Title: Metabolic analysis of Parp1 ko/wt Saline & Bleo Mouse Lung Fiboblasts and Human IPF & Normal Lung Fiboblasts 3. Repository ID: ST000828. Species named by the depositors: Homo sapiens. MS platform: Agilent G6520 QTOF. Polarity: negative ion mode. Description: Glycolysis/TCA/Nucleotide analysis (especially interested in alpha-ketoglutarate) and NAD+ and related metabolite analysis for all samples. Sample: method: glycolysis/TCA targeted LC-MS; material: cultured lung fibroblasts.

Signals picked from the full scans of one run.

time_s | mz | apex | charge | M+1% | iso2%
23 | 256.237 | 2.1e3 | - | - | -
64 | 256.235 | 3.0e3 | - | - | -
87 | 208.934 | 2.3e3 | - | - | -
104 | 242.176 | 2.5e3 | - | - | -
110 | 217.003 | 4.0e3 | - | - | -
113 | 208.934 | 2.0e3 | - | - | -
118 | 1062.016 | 2.1e3 | - | - | -
119 | 570.466 | 1.8e3 | - | - | -
120 | 343.169 | 2.2e3 | - | - | -
120 | 795.547 | 2.1e3 | - | - | -
122 | 239.059 | 1.0e4 | - | - | -
122 | 695.310 | 6.5e3 | 1 | 40 | 14
122 | 367.211 | 2.5e3 | - | - | -
122 | 91.022 | 1.9e3 | - | - | -
123 | 572.479 | 1.1e4 | 1 | 35 | 43
123 | 586.495 | 1.0e4 | 1 | 39 | 47
123 | 610.539 | 7.1e3 | 1 | 41 | 10
123 | 596.524 | 7.0e3 | 1 | 45 | -
125 | 840.570 | 2.8e3 | - | - | -
125 | 846.612 | 2.2e3 | - | - | -
125 | 706.632 | 2.2e3 | 1 | 46 | -
126 | 816.568 | 6.1e3 | - | - | -
126 | 792.554 | 4.8e3 | 1 | 45 | -
126 | 842.577 | 3.2e3 | - | - | -
126 | 283.201 | 3.1e3 | - | - | -
126 | 703.549 | 2.5e3 | - | - | -
127 | 313.077 | 6.9e3 | - | - | -
127 | 239.158 | 6.7e3 | - | - | -
127 | 680.576 | 1.7e3 | 1 | 61 | -
128 | 223.027 | 7.9e3 | - | - | -
128 | 761.579 | 5.8e3 | - | - | -
128 | 791.560 | 3.3e3 | - | - | -
128 | 866.588 | 2.5e3 | 1 | 55 | -
128 | 536.503 | 2.4e3 | - | - | -
129 | 242.175 | 4.9e3 | 1 | 20 | -
129 | 844.600 | 3.8e3 | 1 | 52 | -
130 | 817.573 | 3.0e3 | - | - | -
131 | 818.586 | 1.0e4 | 1 | 54 | -
131 | 165.040 | 8.5e3 | - | - | -
131 | 149.010 | 2.0e3 | - | - | -
132 | 790.557 | 6.6e3 | - | - | -
132 | 185.111 | 3.6e3 | - | - | -
132 | 868.600 | 2.4e3 | - | - | -
132 | 550.518 | 2.1e3 | - | - | -
133 | 297.047 | 2.3e3 | - | - | -
133 | 764.540 | 1.9e3 | 1 | 59 | -
134 | 59.014 | 1.2e4 | - | - | -
135 | 299.179 | 3.4e3 | - | - | -
135 | 314.078 | 3.1e3 | - | - | -
135 | 762.578 | 2.6e3 | - | - | -
135 | 804.576 | 2.2e3 | - | - | -
135 | 224.028 | 1.9e3 | - | - | -
140 | 143.034 | 1.9e3 | - | - | -
141 | 89.024 | 7.1e3 | - | - | -
141 | 446.189 | 4.0e3 | - | - | -
143 | 181.071 | 4.7e3 | - | - | -
144 | 445.185 | 1.5e4 | - | - | -
144 | 473.217 | 5.3e3 | 1 | 36 | -
145 | 219.174 | 1.7e3 | - | - | -
146 | 205.159 | 2.3e3 | - | - | -
146 | 101.023 | 1.8e3 | - | - | -
148 | 297.050 | 1.8e3 | - | - | -
149 | 240.060 | 2.4e3 | - | - | -
151 | 314.079 | 2.2e3 | - | - | -
153 | 123.044 | 9.0e4 | 1 | 9 | -
153 | 121.029 | 4.4e4 | 1 | 9 | -
153 | 120.038 | 1.7e4 | - | - | -
153 | 199.076 | 1.2e4 | 1 | 16 | -
154 | 996.010 | 1.5e5 | 1 | 22 | 4
154 | 896.016 | 5.0e3 | - | - | -
154 | 581.957 | 3.7e3 | - | - | -
154 | 421.142 | 3.1e3 | 1 | 21 | 32
154 | 93.034 | 2.9e3 | - | - | -
154 | 684.596 | 2.5e3 | - | - | -
155 | 215.032 | 1.0e5 | 1 | 7 | 34
155 | 281.052 | 4.7e3 | - | - | -
155 | 715.970 | 2.4e3 | 1 | 20 | -
155 | 1005.968 | 2.3e3 | - | - | -
156 | 955.972 | 3.5e5 | 1 | 19 | 33
156 | 119.036 | 2.5e5 | - | - | -
156 | 966.995 | 1.6e4 | 1 | 21 | -
156 | 940.000 | 1.4e4 | 1 | 21 | -
156 | 727.992 | 1.4e4 | 1 | 18 | 3
156 | 855.976 | 1.1e4 | 1 | 19 | 35
156 | 794.544 | 7.3e3 | 1 | 46 | 46
156 | 827.986 | 4.7e3 | 1 | 21 | -
156 | 768.524 | 3.7e3 | 1 | 41 | 28
156 | 682.587 | 3.3e3 | 1 | 53 | -
156 | 1033.986 | 3.0e3 | - | - | -
156 | 755.983 | 2.7e3 | - | - | -
156 | 150.933 | 2.1e3 | - | - | -
157 | 409.310 | 1.2e4 | 1 | 35 | 6
157 | 737.533 | 4.5e3 | 1 | 48 | 59
157 | 792.539 | 3.6e3 | - | - | -
157 | 371.104 | 2.7e3 | 1 | 25 | 42
157 | 293.053 | 2.3e3 | - | - | -
157 | 715.974 | 2.1e3 | - | - | -
157 | 822.574 | 2.0e3 | 1 | 43 | 35
157 | 265.063 | 1.8e3 | - | - | -
157 | 283.052 | 1.8e3 | - | - | -
158 | 401.114 | 3.8e3 | 1 | 28 | 37
158 | 235.179 | 1.8e3 | - | - | -
160 | 229.086 | 7.8e4 | 1 | 14 | 2
160 | 233.154 | 6.3e3 | 1 | 19 | -
160 | 335.128 | 4.7e3 | 1 | 24 | -
160 | 959.977 | 3.1e3 | 1 | 16 | -
160 | 844.610 | 2.2e3 | - | - | -
160 | 105.034 | 2.1e3 | - | - | -
160 | 554.343 | 1.9e3 | 1 | 38 | -
161 | 153.055 | 4.3e4 | 1 | 9 | -
161 | 761.578 | 6.8e3 | - | - | -
161 | 818.589 | 5.7e3 | 1 | 53 | 31
161 | 151.043 | 4.6e3 | 1 | 14 | -
161 | 227.071 | 3.1e3 | 1 | 23 | -
161 | 297.070 | 2.7e3 | 1 | 25 | -
161 | 816.570 | 2.6e3 | 1 | 56 | -
161 | 734.528 | 1.8e3 | - | - | -
162 | 259.097 | 1.2e5 | 1 | 17 | 3
162 | 365.138 | 8.2e3 | 1 | 26 | 5
162 | 211.077 | 3.5e3 | - | - | -
162 | 257.080 | 2.8e3 | - | - | -
163 | 135.045 | 5.4e3 | - | - | -
163 | 792.556 | 5.2e3 | 1 | 49 | -
163 | 241.088 | 4.8e3 | - | - | -
164 | 790.544 | 6.9e3 | 1 | 47 | -
164 | 295.073 | 6.7e3 | 1 | 26 | -
164 | 788.524 | 4.7e3 | 1 | 55 | -
164 | 772.528 | 4.0e3 | 1 | 50 | -
164 | 739.521 | 2.3e3 | - | - | -
165 | 774.541 | 5.4e3 | 1 | 51 | -
165 | 778.556 | 1.6e3 | 1 | 55 | 46
166 | 748.527 | 1.8e4 | 1 | 49 | -
166 | 746.512 | 8.4e3 | 1 | 47 | -
166 | 776.554 | 3.4e3 | - | - | -
167 | 766.536 | 2.1e4 | 1 | 47 | 23
167 | 722.511 | 1.7e4 | 1 | 49 | 18
167 | 750.540 | 1.3e4 | 1 | 44 | 21
167 | 764.524 | 1.2e4 | 1 | 45 | -
167 | 738.513 | 5.4e3 | - | - | -
167 | 762.518 | 5.1e3 | - | - | -
167 | 736.521 | 3.4e3 | - | - | -
167 | 740.522 | 3.4e3 | 1 | 43 | -
167 | 778.564 | 2.0e3 | 1 | 45 | -
168 | 742.537 | 5.8e3 | 1 | 58 | -
168 | 720.497 | 2.5e3 | 1 | 53 | -
169 | 271.097 | 3.2e3 | - | - | -
169 | 744.551 | 3.0e3 | 1 | 54 | -
170 | 395.148 | 9.1e3 | 1 | 28 | -
170 | 716.522 | 4.5e3 | 1 | 48 | 18
170 | 714.508 | 2.9e3 | 1 | 46 | -
171 | 289.107 | 6.2e4 | 1 | 18 | 3
171 | 327.087 | 3.9e3 | - | - | -
171 | 700.527 | 2.3e3 | - | - | -
173 | 325.083 | 1.1e4 | - | - | -
173 | 431.125 | 3.6e3 | - | - | -
174 | 263.096 | 1.7e3 | - | - | -
175 | 326.108 | 7.2e3 | - | - | -
175 | 245.076 | 3.6e3 | - | - | -
177 | 151.053 | 1.9e3 | - | - | -
177 | 261.062 | 1.7e3 | - | - | -
178 | 266.089 | 3.2e3 | - | - | -
179 | 183.067 | 2.1e3 | - | - | -
182 | 302.065 | 7.6e3 | 1 | 18 | -
183 | 319.118 | 1.2e4 | 1 | 23 | 4
183 | 425.159 | 8.0e3 | 1 | 31 | 6
183 | 461.135 | 2.7e3 | - | - | -
184 | 388.154 | 4.4e3 | 1 | 32 | -
184 | 355.094 | 3.8e3 | - | - | -
186 | 281.045 | 4.8e3 | - | - | -
187 | 279.038 | 1.0e4 | - | - | -
189 | 869.530 | 4.4e3 | - | - | -
189 | 281.042 | 4.1e3 | - | - | -
189 | 304.062 | 2.8e3 | - | - | -
190 | 865.501 | 1.9e4 | 1 | 54 | -
190 | 243.061 | 9.2e3 | - | - | -
192 | 867.515 | 1.0e4 | 1 | 51 | -
194 | 841.501 | 1.1e4 | 1 | 53 | -
194 | 843.515 | 8.4e3 | 1 | 48 | -
194 | 281.037 | 3.9e3 | - | - | -
194 | 839.485 | 3.3e3 | 1 | 67 | -
194 | 870.535 | 2.2e3 | 1 | 59 | -
195 | 817.502 | 9.2e3 | 1 | 55 | -
195 | 822.536 | 3.1e3 | - | - | -
196 | 819.516 | 1.6e4 | 1 | 46 | -
196 | 464.312 | 2.7e3 | - | - | -
196 | 455.170 | 2.1e3 | 1 | 37 | -
196 | 815.485 | 1.9e3 | - | - | -
197 | 489.277 | 3.0e3 | 1 | 32 | -
198 | 821.530 | 6.4e3 | - | - | -
198 | 795.518 | 5.5e3 | 1 | 47 | -
198 | 797.530 | 2.7e3 | 1 | 55 | -
199 | 793.504 | 4.5e3 | 1 | 67 | -
199 | 823.545 | 2.1e3 | 1 | 43 | -
200 | 480.308 | 6.6e3 | 1 | 29 | -
200 | 462.297 | 3.1e3 | 1 | 29 | -
200 | 524.277 | 2.1e3 | 1 | 36 | -
200 | 791.495 | 1.9e3 | - | - | -
201 | 473.281 | 4.2e3 | 1 | 40 | -
201 | 769.505 | 2.1e3 | - | - | -
202 | 130.062 | 1.9e3 | - | - | -
